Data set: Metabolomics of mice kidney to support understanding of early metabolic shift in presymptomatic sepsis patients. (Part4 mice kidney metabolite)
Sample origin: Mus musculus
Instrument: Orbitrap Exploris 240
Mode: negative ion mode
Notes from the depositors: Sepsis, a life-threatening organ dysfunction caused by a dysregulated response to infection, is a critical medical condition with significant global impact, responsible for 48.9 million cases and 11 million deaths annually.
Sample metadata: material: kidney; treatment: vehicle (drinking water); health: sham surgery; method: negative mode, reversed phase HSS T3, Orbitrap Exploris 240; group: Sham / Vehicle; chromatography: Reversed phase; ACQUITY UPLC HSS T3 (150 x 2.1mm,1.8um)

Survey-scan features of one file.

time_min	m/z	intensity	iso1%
6.75	442.267	8.5e4	-
6.75	732.841	8.2e4	89
6.75	384.250	7.6e4	-
6.75	490.304	7.3e4	-
6.75	471.282	6.8e4	-
6.76	243.135	4.8e5	-
6.76	215.092	2.8e5	-
6.76	713.343	1.9e5	68
6.76	414.180	1.8e5	-
6.76	403.199	1.8e5	-
6.76	656.367	1.4e5	-
6.76	521.300	1.1e5	-
6.76	592.372	1.0e5	-
6.76	598.300	1.0e5	-
6.76	687.351	9.7e4	-
6.76	320.161	8.2e4	-
6.76	520.278	8.1e4	-
6.76	452.238	7.4e4	-
6.76	517.193	7.1e4	-
6.77	399.261	5.6e5	18
6.77	422.078	4.9e5	-
6.77	604.299	3.8e5	68
6.77	415.220	2.8e5	18
6.77	391.149	2.3e5	-
6.77	756.362	2.1e5	90
6.77	603.336	1.9e5	-
6.77	677.425	1.9e5	47
6.77	385.245	1.6e5	-
6.77	377.080	1.6e5	-
6.77	790.907	1.5e5	79
6.77	447.148	1.5e5	-
6.77	515.234	1.4e5	-
6.77	379.161	1.3e5	-
6.77	412.049	1.3e5	-
6.77	389.186	1.2e5	-
6.77	372.214	1.1e5	-
6.77	437.217	9.9e4	-
6.77	168.989	9.4e4	-
6.77	344.182	9.0e4	-
6.77	857.939	8.5e4	104
6.77	478.211	7.6e4	-
6.77	472.278	6.9e4	-
6.77	447.246	6.8e4	-
6.77	479.215	6.7e4	-
6.77	369.132	6.7e4	-
6.77	443.287	6.6e4	-
6.77	367.052	6.4e4	-
6.78	612.338	2.4e5	29
6.78	974.819	2.4e5	-
6.78	685.426	2.1e5	-
6.78	522.216	1.8e5	-
6.78	159.066	1.7e5	-
6.78	533.223	1.7e5	-
6.78	617.315	1.6e5	-
6.78	516.304	1.5e5	-
6.78	532.245	1.4e5	-
6.78	465.235	1.2e5	-
6.78	600.232	1.2e5	-
6.78	455.207	1.1e5	-
6.78	474.186	1.0e5	-
6.78	500.237	9.7e4	-
6.78	372.178	8.8e4	-
6.78	419.230	6.3e4	-
6.80	835.469	4.5e5	106
6.80	435.239	4.4e5	24
6.80	780.888	2.8e5	76
6.80	344.219	2.3e5	-
6.80	462.257	2.3e5	25
6.80	496.314	1.8e5	-
6.80	321.095	1.6e5	-
6.80	528.316	1.3e5	-
6.80	605.331	1.2e5	-
6.80	692.374	1.2e5	56
6.80	506.212	1.1e5	-
6.80	115.076	1.0e5	-
6.80	603.281	9.2e4	-
6.80	457.267	8.0e4	-
6.80	773.386	7.3e4	-
6.80	514.288	6.9e4	-
6.81	445.267	4.4e5	21
6.81	314.172	3.6e5	-
6.81	728.493	2.6e5	-
6.81	513.200	1.9e5	-
6.81	483.240	1.8e5	-
6.81	540.771	9.1e4	-
6.81	390.170	7.3e4	-
6.81	707.435	7.3e4	-
6.81	458.244	7.2e4	-
6.82	391.220	4.3e5	-
6.82	392.219	3.4e5	20
6.82	378.167	2.6e5	-
6.82	430.160	1.6e5	-
6.82	670.342	1.6e5	36
6.82	499.289	1.5e5	-
6.82	461.089	1.2e5	-
6.82	428.149	1.1e5	-
6.82	396.211	1.1e5	-
6.82	485.223	1.0e5	-
6.82	387.207	8.8e4	-
6.82	464.199	8.4e4	-
6.82	384.155	7.8e4	-
6.82	798.913	7.6e4	125
6.82	192.067	6.7e4	-
6.82	416.091	6.6e4	-
6.82	407.207	6.4e4	-
6.83	491.288	3.0e5	-
6.83	557.295	2.0e5	-
6.83	544.262	1.9e5	-
6.83	748.860	1.8e5	88
6.83	837.459	1.4e5	56
6.83	503.251	1.4e5	-
6.83	720.351	1.3e5	72
6.83	816.407	7.3e4	83
6.83	605.801	7.1e4	-
6.83	112.988	7.0e4	-
6.84	592.372	4.3e5	37
6.84	439.235	2.7e5	-
6.84	594.330	2.4e5	-
6.84	903.496	2.3e5	101
6.84	428.201	2.0e5	-
6.84	431.233	1.1e5	-
6.84	712.887	1.0e5	-
6.84	477.239	1.0e5	-
6.84	171.103	9.9e4	-
6.84	236.979	9.0e4	-
6.84	350.185	8.2e4	-
6.84	387.225	7.8e4	-
6.84	494.230	6.9e4	-
6.85	391.149	4.0e5	23
6.85	204.070	3.2e5	-
6.85	412.049	3.1e5	18
6.85	646.349	3.0e5	68
6.85	472.267	2.9e5	-
6.85	377.081	2.7e5	12
6.85	578.356	2.6e5	-
6.85	345.143	2.5e5	21
6.85	230.140	2.3e5	-
6.85	396.160	2.1e5	-
6.85	663.409	2.1e5	-
6.85	545.226	2.0e5	29
6.85	709.396	2.0e5	-
6.85	964.512	1.9e5	145
6.85	170.082	1.9e5	-
6.85	313.132	1.7e5	-
6.85	499.239	1.6e5	-
6.85	467.210	1.6e5	22
6.85	385.246	1.5e5	-
6.85	654.236	1.5e5	-
6.85	208.062	1.3e5	-
6.85	406.084	1.3e5	-
6.85	247.119	1.1e5	-
6.85	413.131	1.1e5	-
6.85	821.416	1.1e5	88
6.85	570.326	1.0e5	-
6.85	421.223	1.0e5	-
6.85	367.052	1.0e5	-
6.85	644.208	9.8e4	-
6.85	448.243	9.6e4	-
6.85	431.251	9.2e4	-
6.85	224.056	8.8e4	-
6.85	636.399	8.7e4	-
6.85	418.084	8.2e4	-
6.85	713.339	7.3e4	-
6.85	241.108	7.1e4	-
6.85	420.083	6.7e4	-
6.85	402.020	6.3e4	-
6.86	300.193	4.5e5	19
6.86	415.256	3.8e5	18
6.86	129.936	2.9e5	-
6.86	674.374	2.3e5	-
6.86	474.239	1.9e5	-
6.86	515.233	1.8e5	-
6.86	679.403	1.5e5	-
6.86	529.249	1.3e5	-
6.86	693.419	1.0e5	37
6.86	665.837	1.0e5	76
6.86	811.425	9.3e4	-
6.86	414.186	8.4e4	-
6.86	464.236	6.5e4	-
6.87	584.291	4.7e5	29
6.87	591.792	4.3e5	55
6.87	506.275	4.0e5	-
6.87	516.304	3.9e5	-
6.87	470.298	3.6e5	21
6.87	748.462	3.0e5	-
6.87	516.267	2.5e5	31
6.87	533.294	2.4e5	-
6.87	340.224	1.8e5	-
6.87	588.342	1.4e5	36
6.87	529.281	1.2e5	36
6.87	394.198	1.1e5	-
6.87	403.199	9.9e4	-
6.87	451.233	7.5e4	-
6.88	545.276	3.5e5	23
6.88	514.325	2.7e5	-
6.88	678.311	1.7e5	-
6.88	429.236	1.6e5	-
6.88	172.098	1.5e5	-
6.88	131.071	1.5e5	-
6.88	755.869	1.4e5	94
